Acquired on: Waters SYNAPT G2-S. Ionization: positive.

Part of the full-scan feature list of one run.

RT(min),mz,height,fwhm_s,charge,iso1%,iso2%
11.37,248.147,3.3e2,37,-,-,-
11.45,763.215,1.1e3,85,-,-,-
11.45,334.337,6.9e2,267,-,-,-
11.45,618.149,6.0e2,15,-,-,-
11.45,417.032,4.8e2,28,-,-,-
11.45,538.159,4.0e2,60,-,-,-
11.45,400.985,2.9e2,44,-,-,-
11.45,506.315,2.6e2,40,-,-,-
11.51,177.124,1.0e3,41,-,-,-
11.51,665.281,6.6e2,53,-,-,-
11.51,214.253,5.5e2,178,-,-,-
11.51,195.158,5.2e2,68,-,-,-
11.51,675.773,4.8e2,28,2,113,-
11.51,268.977,3.2e2,32,-,-,-
11.51,354.283,2.9e2,24,-,-,-
11.56,721.502,1.4e3,70,-,-,-
11.56,356.190,1.0e3,28,-,-,-
11.56,340.196,9.8e2,97,-,-,-
11.56,407.227,7.5e2,44,-,-,-
11.56,192.123,7.5e2,28,-,-,-
11.56,752.229,4.7e2,32,-,-,-
11.56,286.311,3.2e2,48,-,-,-
11.64,246.156,6.1e2,20,-,-,-
11.64,294.206,5.1e2,102,-,-,-
11.64,204.113,4.5e2,102,-,-,-
11.64,477.297,3.6e2,82,-,-,-
11.64,693.175,3.4e2,52,-,-,-
11.70,664.779,1.1e3,48,2,51,-
11.70,667.168,1.1e3,20,-,-,-
11.70,194.118,1.0e3,186,-,-,-
11.70,751.237,6.7e2,77,-,-,-
11.70,127.073,6.6e2,271,-,-,-
11.70,213.124,5.2e2,25,-,-,-
11.70,400.217,4.8e2,57,-,-,-
11.70,264.041,4.7e2,24,-,-,-
11.70,235.913,4.1e2,105,-,-,-
11.70,151.862,4.0e2,73,-,-,-
11.70,195.185,3.9e2,146,-,-,-
11.70,614.177,3.4e2,65,-,-,-
11.70,166.087,3.2e2,57,-,-,-
